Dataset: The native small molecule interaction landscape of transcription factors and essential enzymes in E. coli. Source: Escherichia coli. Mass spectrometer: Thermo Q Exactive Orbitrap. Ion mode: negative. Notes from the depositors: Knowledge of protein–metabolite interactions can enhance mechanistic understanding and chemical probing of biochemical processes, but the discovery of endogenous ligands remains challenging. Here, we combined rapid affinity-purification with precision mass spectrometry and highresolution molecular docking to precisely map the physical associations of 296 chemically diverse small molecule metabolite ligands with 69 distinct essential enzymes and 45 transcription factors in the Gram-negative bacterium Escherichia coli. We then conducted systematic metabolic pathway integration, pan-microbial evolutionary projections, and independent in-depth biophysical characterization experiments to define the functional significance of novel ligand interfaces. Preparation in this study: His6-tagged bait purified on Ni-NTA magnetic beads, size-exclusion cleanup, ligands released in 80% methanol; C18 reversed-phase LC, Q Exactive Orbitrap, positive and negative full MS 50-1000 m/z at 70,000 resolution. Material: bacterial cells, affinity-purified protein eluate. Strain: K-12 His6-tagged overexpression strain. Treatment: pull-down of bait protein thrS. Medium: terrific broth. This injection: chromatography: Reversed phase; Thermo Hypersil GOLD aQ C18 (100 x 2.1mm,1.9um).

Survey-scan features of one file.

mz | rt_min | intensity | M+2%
285.098 | 3.33 | 1.2e4 | -
245.066 | 3.33 | 1.2e4 | -
193.050 | 3.33 | 1.2e4 | -
304.900 | 3.33 | 1.1e4 | -
149.951 | 3.35 | 2.5e4 | -
107.049 | 3.35 | 1.2e4 | -
161.063 | 3.35 | 1.2e4 | -
118.997 | 3.35 | 1.2e4 | -
247.082 | 3.37 | 1.5e4 | -
272.921 | 3.37 | 1.3e4 | -
245.139 | 3.37 | 1.1e4 | -
116.938 | 3.39 | 2.1e4 | -
150.956 | 3.39 | 1.9e4 | -
186.040 | 3.39 | 1.8e4 | -
313.931 | 3.39 | 1.5e4 | -
137.096 | 3.39 | 1.5e4 | -
341.288 | 3.41 | 1.7e4 | -
242.212 | 3.41 | 1.1e4 | -
230.103 | 3.43 | 5.1e4 | -
188.092 | 3.43 | 2.6e4 | -
125.899 | 3.45 | 6.6e4 | -
222.040 | 3.45 | 1.5e4 | -
205.035 | 3.45 | 1.0e4 | -
127.014 | 3.50 | 1.8e4 | -
133.065 | 3.50 | 1.5e4 | -
247.170 | 3.50 | 1.5e4 | -
250.144 | 3.50 | 1.5e4 | -
161.117 | 3.50 | 1.3e4 | -
278.132 | 3.52 | 3.5e4 | -
109.039 | 3.52 | 1.9e4 | -
307.139 | 3.52 | 1.3e4 | -
251.128 | 3.52 | 1.2e4 | -
147.044 | 3.52 | 1.2e4 | -
109.028 | 3.54 | 1.7e4 | -
271.228 | 3.54 | 1.6e4 | -
231.175 | 3.54 | 1.3e4 | -
113.034 | 3.56 | 3.2e4 | -
330.308 | 3.56 | 1.9e4 | -
233.190 | 3.56 | 1.7e4 | -
117.044 | 3.56 | 1.6e4 | -
231.123 | 3.56 | 1.3e4 | -
256.082 | 3.58 | 2.0e4 | -
212.092 | 3.58 | 1.6e4 | -
168.102 | 3.58 | 1.4e4 | -
211.060 | 3.58 | 1.3e4 | -
152.985 | 3.58 | 1.3e4 | -
281.160 | 3.60 | 1.4e4 | -
293.175 | 3.60 | 1.3e4 | -
201.149 | 3.63 | 1.4e4 | -
291.145 | 3.65 | 6.0e4 | -
182.045 | 3.65 | 3.4e4 | -
116.906 | 3.65 | 2.3e4 | -
303.144 | 3.65 | 2.2e4 | -
107.016 | 3.65 | 1.5e4 | -
169.069 | 3.65 | 1.4e4 | -
245.066 | 3.65 | 1.3e4 | -
293.124 | 3.67 | 2.6e4 | -
118.903 | 3.67 | 2.2e4 | -
305.124 | 3.67 | 2.1e4 | -
226.071 | 3.67 | 1.9e4 | -
319.139 | 3.67 | 1.6e4 | -
194.081 | 3.67 | 1.5e4 | -
330.999 | 3.69 | 2.8e4 | -
270.134 | 3.69 | 1.6e4 | -
141.029 | 3.69 | 1.4e4 | -
1381.969 | 3.71 | 1.5e4 | -
193.050 | 3.71 | 1.3e4 | -
239.059 | 3.73 | 1.6e4 | -
313.165 | 3.73 | 1.2e4 | -
167.034 | 3.75 | 5.2e4 | -
123.007 | 3.77 | 3.8e4 | -
239.067 | 3.77 | 2.3e4 | -
275.150 | 3.77 | 2.3e4 | -
245.139 | 3.77 | 1.4e4 | -
149.079 | 3.77 | 1.3e4 | -
226.994 | 3.80 | 2.8e4 | -
307.139 | 3.82 | 2.0e4 | -
137.891 | 3.82 | 1.9e4 | -
209.154 | 3.82 | 1.4e4 | -
158.943 | 3.82 | 1.3e4 | -
195.029 | 3.84 | 1.6e4 | -
118.997 | 3.84 | 1.6e4 | -
210.040 | 3.84 | 1.5e4 | -
334.150 | 3.86 | 4.4e4 | -
207.102 | 3.86 | 1.6e4 | -
149.096 | 3.86 | 1.4e4 | -
231.123 | 3.86 | 1.3e4 | -
335.171 | 3.88 | 1.1e5 | -
171.011 | 3.88 | 1.7e4 | -
151.042 | 3.88 | 1.7e4 | -
293.175 | 3.88 | 1.3e4 | -
269.078 | 3.90 | 1.8e4 | -
162.981 | 3.90 | 1.7e4 | -
285.098 | 3.92 | 1.6e4 | -
188.100 | 3.95 | 1.8e4 | -
269.175 | 3.95 | 1.3e4 | -
351.166 | 3.99 | 3.3e4 | -
270.888 | 3.99 | 1.9e4 | -
196.061 | 3.99 | 1.9e4 | -
363.166 | 3.99 | 1.6e4 | -
